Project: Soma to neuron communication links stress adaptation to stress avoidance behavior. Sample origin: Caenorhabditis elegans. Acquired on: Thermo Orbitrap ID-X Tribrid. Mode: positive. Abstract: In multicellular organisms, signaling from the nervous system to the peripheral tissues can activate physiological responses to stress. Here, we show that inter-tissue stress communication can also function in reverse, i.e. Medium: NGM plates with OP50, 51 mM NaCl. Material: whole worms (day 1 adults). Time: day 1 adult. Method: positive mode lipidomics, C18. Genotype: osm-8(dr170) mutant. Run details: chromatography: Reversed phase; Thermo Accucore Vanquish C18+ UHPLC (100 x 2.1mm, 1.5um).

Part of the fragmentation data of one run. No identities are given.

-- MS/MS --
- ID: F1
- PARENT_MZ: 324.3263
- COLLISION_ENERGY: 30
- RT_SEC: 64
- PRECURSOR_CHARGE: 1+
m/z (Th), Intensity
95.0860, 6
100.1104, 4
103.0838, 4
324.3267, 100

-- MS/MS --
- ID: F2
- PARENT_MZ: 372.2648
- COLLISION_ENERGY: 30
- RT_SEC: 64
m/z (Th), Intensity
88.1121, 52
102.1286, 18
232.1447, 50
260.0182, 20
271.9226, 18
272.1770, 62
313.7924, 18
348.0062, 20
372.2622, 100

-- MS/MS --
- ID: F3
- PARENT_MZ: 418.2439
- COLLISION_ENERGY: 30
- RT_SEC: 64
m/z (Th), Intensity
88.1121, 2
119.0854, 100
120.0887, 91
121.0920, 24
122.0959, 5

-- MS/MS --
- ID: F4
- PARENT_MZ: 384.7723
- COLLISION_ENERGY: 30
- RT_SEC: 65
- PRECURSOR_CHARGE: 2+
m/z (Th), Intensity
85.0649, 9
86.3922, 7
88.1123, 22
97.0656, 8
102.0910, 44
102.1274, 9
123.1174, 21
184.1335, 11
202.1076, 12
234.1782, 19
284.6819, 17
285.1918, 9
314.7128, 10
334.7280, 76
335.2298, 30
384.7728, 100
585.3679, 16
628.4210, 10

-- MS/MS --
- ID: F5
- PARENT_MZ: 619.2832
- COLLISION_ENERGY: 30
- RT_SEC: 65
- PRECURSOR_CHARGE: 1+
m/z (Th), Intensity
92.9721, 17
98.9336, 16
205.0788, 100

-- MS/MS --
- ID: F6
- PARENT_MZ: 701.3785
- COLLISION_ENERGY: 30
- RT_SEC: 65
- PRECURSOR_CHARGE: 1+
m/z (Th), Intensity
142.6716, 5
172.2558, 6
184.0730, 29
208.2812, 6
287.1758, 100
437.1898, 11

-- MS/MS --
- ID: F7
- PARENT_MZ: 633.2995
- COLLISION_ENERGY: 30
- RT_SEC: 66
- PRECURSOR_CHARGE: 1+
m/z (Th), Intensity
98.8782, 8
133.0434, 7
184.0742, 35
211.9623, 8
219.0952, 100
402.1091, 8
566.0525, 8

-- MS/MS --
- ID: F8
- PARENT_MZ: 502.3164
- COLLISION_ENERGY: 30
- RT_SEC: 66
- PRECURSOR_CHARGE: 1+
m/z (Th), Intensity
88.1120, 100

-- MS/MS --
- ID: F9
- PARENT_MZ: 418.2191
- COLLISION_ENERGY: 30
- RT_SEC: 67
m/z (Th), Intensity
88.1115, 2
119.0854, 100
120.0888, 96
121.0921, 30
122.0955, 4
135.0810, 4

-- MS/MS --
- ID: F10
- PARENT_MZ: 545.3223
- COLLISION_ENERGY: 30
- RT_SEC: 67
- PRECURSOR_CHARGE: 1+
m/z (Th), Intensity
131.1177, 100
195.6444, 2

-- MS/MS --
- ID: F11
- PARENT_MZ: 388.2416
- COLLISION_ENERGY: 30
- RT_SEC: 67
m/z (Th), Intensity
88.1119, 23
95.0606, 9
108.0635, 10
184.1693, 100

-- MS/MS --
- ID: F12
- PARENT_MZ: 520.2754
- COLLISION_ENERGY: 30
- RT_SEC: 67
m/z (Th), Intensity
106.0862, 11
113.0596, 100
409.3376, 3
438.1978, 6

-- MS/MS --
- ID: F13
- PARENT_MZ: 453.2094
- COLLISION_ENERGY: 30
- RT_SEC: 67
m/z (Th), Intensity
251.9458, 25
283.1152, 100
298.2020, 42
299.2047, 81
381.1879, 46

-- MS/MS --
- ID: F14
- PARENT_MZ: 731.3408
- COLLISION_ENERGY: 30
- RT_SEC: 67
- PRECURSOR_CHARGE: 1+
m/z (Th), Intensity
173.8382, 5
184.0734, 31
430.0201, 6
437.1935, 100
552.7571, 6
646.7012, 5

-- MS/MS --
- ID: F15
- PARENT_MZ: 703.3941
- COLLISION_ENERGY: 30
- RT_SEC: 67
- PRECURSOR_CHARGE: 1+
m/z (Th), Intensity
133.0763, 7
184.0740, 24
289.1909, 100
478.9098, 5
537.7181, 6

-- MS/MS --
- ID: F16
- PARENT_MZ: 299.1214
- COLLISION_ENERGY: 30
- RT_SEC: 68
m/z (Th), Intensity
102.1201, 9
123.1172, 13
165.0487, 17
216.1230, 32
217.1267, 26
250.7884, 8
275.2601, 9
281.1109, 100

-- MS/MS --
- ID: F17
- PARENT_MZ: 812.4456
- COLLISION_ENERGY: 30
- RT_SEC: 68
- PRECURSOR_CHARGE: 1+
m/z (Th), Intensity
184.0734, 11
211.7738, 2
386.7018, 3
386.8297, 3
387.0294, 2
398.2415, 100
398.3090, 4
399.2474, 3
437.1938, 3
683.7538, 2
774.5787, 2

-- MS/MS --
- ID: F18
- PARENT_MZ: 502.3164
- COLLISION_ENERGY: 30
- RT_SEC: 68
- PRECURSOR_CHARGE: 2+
m/z (Th), Intensity
113.0600, 13
119.0859, 12
123.1169, 11
140.1433, 14
184.1696, 8
202.1082, 11
284.6811, 8
312.7159, 9
334.7267, 24
335.2296, 9
341.2436, 13
353.7548, 13
375.7663, 7
454.3026, 15
485.2843, 6
504.3502, 100
504.8492, 62
585.3748, 11

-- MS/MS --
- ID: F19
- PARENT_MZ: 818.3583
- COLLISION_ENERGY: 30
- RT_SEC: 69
m/z (Th), Intensity
113.0595, 100
173.0959, 18
184.0732, 12
191.1078, 3
305.1530, 5

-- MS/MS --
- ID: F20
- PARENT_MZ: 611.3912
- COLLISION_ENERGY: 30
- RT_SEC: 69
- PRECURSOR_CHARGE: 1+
m/z (Th), Intensity
198.1852, 100
206.9882, 21
263.8450, 19
328.8187, 20
329.2101, 23
450.1864, 25
530.3216, 32

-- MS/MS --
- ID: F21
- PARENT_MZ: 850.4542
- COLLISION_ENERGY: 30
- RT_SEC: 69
m/z (Th), Intensity
437.1935, 100

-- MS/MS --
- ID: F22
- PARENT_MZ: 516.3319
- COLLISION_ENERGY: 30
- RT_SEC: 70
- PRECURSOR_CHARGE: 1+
m/z (Th), Intensity
102.1276, 100

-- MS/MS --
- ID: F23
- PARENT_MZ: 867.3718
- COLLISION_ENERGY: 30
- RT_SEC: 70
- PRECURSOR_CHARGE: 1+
m/z (Th), Intensity
148.8602, 3
184.0743, 10
224.0129, 3
241.7576, 3
379.7947, 3
437.1935, 21
453.1673, 100
454.1681, 7

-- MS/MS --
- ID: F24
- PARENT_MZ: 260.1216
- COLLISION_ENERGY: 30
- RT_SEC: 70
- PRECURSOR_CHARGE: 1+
m/z (Th), Intensity
58.9631, 3
85.8721, 3
189.0482, 3
203.0631, 33
204.0665, 100
205.0775, 4

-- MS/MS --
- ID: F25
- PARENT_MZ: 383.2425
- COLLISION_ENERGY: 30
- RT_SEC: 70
m/z (Th), Intensity
85.2377, 51
85.3240, 57
91.8121, 57
101.3074, 61
109.1006, 69
123.0799, 100
275.6093, 66

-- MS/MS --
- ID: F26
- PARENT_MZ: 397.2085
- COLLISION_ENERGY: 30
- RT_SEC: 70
m/z (Th), Intensity
69.0333, 2
119.0854, 100
199.1116, 2

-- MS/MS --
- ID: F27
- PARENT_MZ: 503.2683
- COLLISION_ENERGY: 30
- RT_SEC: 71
m/z (Th), Intensity
88.1119, 100
89.1152, 16

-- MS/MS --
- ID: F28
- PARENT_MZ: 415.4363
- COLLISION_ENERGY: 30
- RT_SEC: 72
m/z (Th), Intensity
119.0855, 100
120.0887, 4
135.0803, 3

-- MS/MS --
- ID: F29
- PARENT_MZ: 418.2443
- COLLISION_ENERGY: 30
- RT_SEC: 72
m/z (Th), Intensity
119.0853, 100
120.0887, 91
121.0921, 27
122.0960, 3
135.0807, 3

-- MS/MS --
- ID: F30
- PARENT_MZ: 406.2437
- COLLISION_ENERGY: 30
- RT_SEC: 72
m/z (Th), Intensity
57.1750, 99
263.3772, 100
314.0092, 88

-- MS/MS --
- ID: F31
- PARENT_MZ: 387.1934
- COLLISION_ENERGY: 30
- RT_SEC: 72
m/z (Th), Intensity
79.8767, 5
175.0156, 25
231.0788, 11
275.0663, 10
289.0560, 4
331.1307, 100
387.1918, 6

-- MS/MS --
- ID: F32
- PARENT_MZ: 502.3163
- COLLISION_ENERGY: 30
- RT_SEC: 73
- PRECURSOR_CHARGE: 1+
m/z (Th), Intensity
88.1120, 100

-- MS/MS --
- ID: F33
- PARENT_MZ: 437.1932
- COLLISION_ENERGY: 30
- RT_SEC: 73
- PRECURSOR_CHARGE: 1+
m/z (Th), Intensity
303.1210, 1
437.1932, 100

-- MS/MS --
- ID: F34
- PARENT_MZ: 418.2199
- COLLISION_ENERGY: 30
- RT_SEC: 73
m/z (Th), Intensity
119.0853, 100
120.0887, 97
121.0921, 24
122.0956, 3
136.0838, 3

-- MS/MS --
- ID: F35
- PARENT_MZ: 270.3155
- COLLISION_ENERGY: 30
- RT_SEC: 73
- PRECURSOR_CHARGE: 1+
m/z (Th), Intensity
158.1902, 1
270.3154, 100

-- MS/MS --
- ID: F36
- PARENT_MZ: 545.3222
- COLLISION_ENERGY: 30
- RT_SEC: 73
m/z (Th), Intensity
131.1177, 100
132.1382, 2
134.9390, 2
487.1519, 2

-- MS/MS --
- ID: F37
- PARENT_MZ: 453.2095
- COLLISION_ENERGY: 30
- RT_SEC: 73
m/z (Th), Intensity
102.0990, 39
283.1153, 100
381.1899, 76
386.8826, 35

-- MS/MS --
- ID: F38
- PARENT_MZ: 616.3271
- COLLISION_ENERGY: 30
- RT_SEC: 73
m/z (Th), Intensity
69.2822, 8
184.0740, 19
202.1229, 100

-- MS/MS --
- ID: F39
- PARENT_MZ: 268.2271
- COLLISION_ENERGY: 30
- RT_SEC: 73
m/z (Th), Intensity
68.0993, 6
74.0893, 7
80.0722, 6
192.1742, 100
250.2161, 97
268.2279, 31

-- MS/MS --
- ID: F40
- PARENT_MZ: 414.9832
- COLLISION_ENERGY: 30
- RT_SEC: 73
m/z (Th), Intensity
119.0855, 100
135.0802, 3

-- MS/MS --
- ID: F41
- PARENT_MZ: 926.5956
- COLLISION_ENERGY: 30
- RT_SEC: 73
m/z (Th), Intensity
102.0912, 16
123.1176, 9
156.8929, 8
166.1580, 11
184.0740, 46
184.1703, 26
216.1237, 15
260.1492, 17
285.1828, 9
453.1609, 8
513.1774, 40
926.5934, 100

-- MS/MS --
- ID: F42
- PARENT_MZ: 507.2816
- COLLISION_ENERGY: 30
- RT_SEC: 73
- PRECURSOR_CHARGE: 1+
m/z (Th), Intensity
123.1168, 34
236.1027, 68
237.1061, 48
293.1624, 60
294.1648, 100
295.8713, 15
326.8758, 14

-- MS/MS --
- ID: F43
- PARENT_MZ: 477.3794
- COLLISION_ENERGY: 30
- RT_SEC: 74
m/z (Th), Intensity
70.5361, 47
96.7892, 54
119.0856, 100
135.0795, 51
334.0112, 50

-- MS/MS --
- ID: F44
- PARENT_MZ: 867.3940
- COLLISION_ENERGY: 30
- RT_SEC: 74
m/z (Th), Intensity
96.9519, 2
141.0415, 2
184.0739, 10
279.3442, 2
388.8531, 3
437.1950, 18
453.1673, 100
454.1745, 8

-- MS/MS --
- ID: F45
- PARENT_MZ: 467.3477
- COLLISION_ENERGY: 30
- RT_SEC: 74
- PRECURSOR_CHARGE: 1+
m/z (Th), Intensity
51.9454, 29
88.1120, 27
166.1587, 46
167.1623, 35
184.1698, 100
185.1735, 72
239.8255, 25
239.8612, 31
348.1031, 25
385.2734, 51
386.2735, 97

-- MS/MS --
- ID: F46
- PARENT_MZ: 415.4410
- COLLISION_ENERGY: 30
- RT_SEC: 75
m/z (Th), Intensity
119.0854, 100
120.0887, 6
135.0803, 3

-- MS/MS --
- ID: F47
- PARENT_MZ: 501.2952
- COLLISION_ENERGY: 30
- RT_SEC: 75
m/z (Th), Intensity
87.0915, 21
88.1119, 100

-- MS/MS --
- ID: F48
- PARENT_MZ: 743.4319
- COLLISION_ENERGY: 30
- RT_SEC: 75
m/z (Th), Intensity
123.1169, 36
166.1593, 13
184.0735, 47
216.1232, 100
246.1330, 67
298.2044, 13
328.2130, 34
418.2057, 13
437.1917, 72
499.3011, 13
529.3085, 15
695.1928, 14
719.4108, 12
743.4384, 91

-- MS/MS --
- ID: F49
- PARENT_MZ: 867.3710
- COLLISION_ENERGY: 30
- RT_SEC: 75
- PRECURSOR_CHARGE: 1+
m/z (Th), Intensity
93.1293, 27
110.1423, 25
173.2097, 27
184.0737, 100
328.9751, 24
454.1739, 88
455.1719, 96
726.0611, 28

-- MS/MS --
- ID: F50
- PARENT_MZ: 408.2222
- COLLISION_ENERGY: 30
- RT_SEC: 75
m/z (Th), Intensity
50.0211, 83
65.9363, 90
73.0019, 83
73.9681, 78
89.0592, 92
109.8672, 84
175.9520, 81
183.8050, 100
192.1779, 85
222.8752, 81
228.9890, 86
276.8554, 84
292.0928, 78
299.7244, 85
368.1554, 82
368.8509, 96
374.1643, 93
394.0168, 78

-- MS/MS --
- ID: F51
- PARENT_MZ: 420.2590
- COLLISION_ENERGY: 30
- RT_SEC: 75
m/z (Th), Intensity
99.0437, 75
120.0895, 73
236.1013, 100
375.0154, 71

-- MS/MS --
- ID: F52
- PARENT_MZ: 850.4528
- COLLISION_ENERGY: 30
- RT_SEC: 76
m/z (Th), Intensity
437.1933, 100

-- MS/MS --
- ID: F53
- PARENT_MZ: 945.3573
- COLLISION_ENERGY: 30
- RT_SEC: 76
m/z (Th), Intensity
184.0733, 100
196.8341, 20
401.8577, 20

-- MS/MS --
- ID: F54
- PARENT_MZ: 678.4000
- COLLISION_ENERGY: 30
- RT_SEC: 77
m/z (Th), Intensity
105.9649, 10
110.0959, 18
127.1136, 10
184.0732, 100

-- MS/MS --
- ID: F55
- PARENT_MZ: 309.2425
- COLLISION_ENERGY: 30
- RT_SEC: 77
m/z (Th), Intensity
57.9166, 63
69.0700, 83
70.8871, 64
83.0853, 67
107.0854, 89
109.1016, 100
121.1016, 89
123.0811, 68
309.2465, 80

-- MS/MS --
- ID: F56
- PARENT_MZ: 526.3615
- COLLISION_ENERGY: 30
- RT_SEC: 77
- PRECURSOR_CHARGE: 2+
m/z (Th), Intensity
123.1166, 17
128.1068, 6
166.1584, 4
184.1697, 6
202.1073, 10
284.1862, 10
334.7289, 13
375.7670, 16
376.2689, 8
385.2701, 8
467.3474, 4
485.2842, 9
526.3607, 100
567.3633, 4
585.3743, 7
750.5288, 4
868.5515, 41
869.5527, 17

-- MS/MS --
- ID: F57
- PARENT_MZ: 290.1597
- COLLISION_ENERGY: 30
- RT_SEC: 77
m/z (Th), Intensity
97.0651, 19
101.0597, 28
127.0757, 23
169.0864, 100
169.1024, 18
227.1279, 23

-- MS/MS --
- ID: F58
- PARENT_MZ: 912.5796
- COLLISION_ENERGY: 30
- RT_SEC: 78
m/z (Th), Intensity
148.8826, 7
184.0727, 42
184.1692, 46
202.1060, 6
246.1344, 26
255.7595, 7
328.2128, 20
385.2719, 14
529.3142, 18
611.3915, 11
668.4532, 10
676.7884, 6
812.4993, 7
912.5790, 100

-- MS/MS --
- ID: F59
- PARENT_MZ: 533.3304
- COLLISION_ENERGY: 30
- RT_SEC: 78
m/z (Th), Intensity
118.0870, 20
118.1220, 100
119.0847, 20
331.2492, 21
471.1123, 30
473.1270, 20
529.4625, 20

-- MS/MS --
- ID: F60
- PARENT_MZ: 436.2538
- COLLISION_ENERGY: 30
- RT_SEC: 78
m/z (Th), Intensity
97.0648, 62
111.0796, 45
113.0596, 41
189.1492, 44
251.2580, 40
292.1074, 41
303.1199, 100
422.1867, 41

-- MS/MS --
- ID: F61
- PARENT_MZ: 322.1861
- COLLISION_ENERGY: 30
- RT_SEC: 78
m/z (Th), Intensity
58.0246, 100
123.1171, 92

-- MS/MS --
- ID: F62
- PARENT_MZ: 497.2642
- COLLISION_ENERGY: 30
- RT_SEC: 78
m/z (Th), Intensity
83.0605, 100
83.8862, 30
92.0640, 30
138.0341, 27
245.9228, 27

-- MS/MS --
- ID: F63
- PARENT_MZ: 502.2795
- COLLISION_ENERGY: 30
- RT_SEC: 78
m/z (Th), Intensity
87.0915, 2
88.1119, 100
119.0855, 4

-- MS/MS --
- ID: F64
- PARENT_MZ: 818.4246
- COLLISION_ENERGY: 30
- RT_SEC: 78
m/z (Th), Intensity
119.0855, 39
144.9382, 20
184.0737, 100
258.8558, 22
410.9109, 22
544.1351, 23
788.6326, 21

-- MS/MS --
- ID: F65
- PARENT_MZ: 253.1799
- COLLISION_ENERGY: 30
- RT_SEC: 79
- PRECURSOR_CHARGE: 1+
m/z (Th), Intensity
155.1066, 96
167.1063, 100
167.1435, 76

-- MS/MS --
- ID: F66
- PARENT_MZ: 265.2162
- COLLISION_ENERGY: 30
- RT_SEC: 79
m/z (Th), Intensity
137.0962, 68
165.1275, 100
219.2807, 48
265.2176, 79

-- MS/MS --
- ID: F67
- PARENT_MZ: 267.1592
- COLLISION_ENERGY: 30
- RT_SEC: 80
m/z (Th), Intensity
109.1009, 54
123.0807, 95
169.0863, 76
249.1869, 88
267.1570, 100

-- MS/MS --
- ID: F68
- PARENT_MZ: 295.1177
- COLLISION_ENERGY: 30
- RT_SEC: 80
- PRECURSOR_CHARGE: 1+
m/z (Th), Intensity
83.0491, 22
108.9251, 23
121.1007, 24
123.1167, 27
133.0650, 55
149.0227, 20
149.1333, 22
201.9452, 19
277.2177, 24
295.1154, 100

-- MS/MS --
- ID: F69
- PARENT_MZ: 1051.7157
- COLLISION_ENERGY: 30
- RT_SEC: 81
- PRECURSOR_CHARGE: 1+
m/z (Th), Intensity
116.8582, 6
123.1174, 3
184.1691, 5
202.1079, 8
302.1958, 4
385.2701, 22
467.3466, 13
668.4506, 17
750.5269, 9
868.5500, 6
1051.7141, 100

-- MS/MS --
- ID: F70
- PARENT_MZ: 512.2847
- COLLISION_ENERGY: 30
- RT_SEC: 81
m/z (Th), Intensity
89.0599, 100
123.3485, 78
145.9889, 71
197.6328, 72
199.3788, 71

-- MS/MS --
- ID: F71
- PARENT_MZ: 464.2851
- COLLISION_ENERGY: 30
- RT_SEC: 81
m/z (Th), Intensity
88.1120, 100
99.0444, 61
108.9423, 47
123.1164, 87
216.1224, 100
300.0857, 60
334.7292, 62

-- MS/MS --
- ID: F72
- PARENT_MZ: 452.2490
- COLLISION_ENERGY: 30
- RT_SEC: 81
m/z (Th), Intensity
89.0598, 100
145.1221, 76
155.0706, 67
163.1339, 79
409.9006, 58

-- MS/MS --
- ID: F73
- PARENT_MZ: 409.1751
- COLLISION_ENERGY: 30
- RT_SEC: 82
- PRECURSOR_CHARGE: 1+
m/z (Th), Intensity
109.1007, 12
151.1486, 11
159.9203, 11
330.9261, 13
375.4415, 11
378.2889, 11
409.1732, 100

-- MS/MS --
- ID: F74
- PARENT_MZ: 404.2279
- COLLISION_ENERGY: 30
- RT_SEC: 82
m/z (Th), Intensity
68.8896, 36
88.1120, 75
90.0606, 39
99.0439, 35
271.1432, 39
280.1229, 41
331.1302, 100
387.1903, 66
